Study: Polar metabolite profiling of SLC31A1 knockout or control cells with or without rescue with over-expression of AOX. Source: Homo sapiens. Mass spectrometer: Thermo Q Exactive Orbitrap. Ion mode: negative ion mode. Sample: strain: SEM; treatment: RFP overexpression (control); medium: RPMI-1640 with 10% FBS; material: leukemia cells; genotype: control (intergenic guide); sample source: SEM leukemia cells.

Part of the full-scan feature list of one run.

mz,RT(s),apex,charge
99.009,348,2.0e6,-
129.019,350,5.2e6,-
173.009,350,2.7e6,-
154.963,351,2.4e6,-
110.991,353,5.5e6,-
142.999,353,2.0e6,-
87.885,354,3.1e6,-
153.993,354,2.1e6,-
122.991,355,1.0e7,-
394.760,355,1.6e6,-
111.009,357,2.1e6,-
89.024,358,6.7e6,-
153.992,364,1.6e6,-
427.941,367,1.7e6,-
394.931,369,2.0e6,-
395.948,373,1.6e6,-
153.992,378,1.7e6,-
394.760,385,1.5e6,-
394.931,387,1.8e6,-
138.020,406,6.7e6,-
128.035,410,1.5e7,-
75.009,410,8.8e6,-
138.986,410,6.4e6,-
364.992,412,4.6e7,1
119.035,412,1.2e7,-
89.024,412,7.7e6,-
586.994,413,2.5e6,1
172.025,413,8.9e6,-
173.009,413,6.2e6,1
391.034,416,3.5e6,1
383.048,416,3.9e6,-
115.004,416,3.7e6,1
99.009,416,1.8e6,-
333.019,419,2.1e6,-
191.020,421,2.0e7,-
129.019,421,1.3e7,1
138.002,421,2.4e6,-
233.031,422,2.2e6,-
303.036,422,1.6e6,-
181.992,424,3.7e6,-
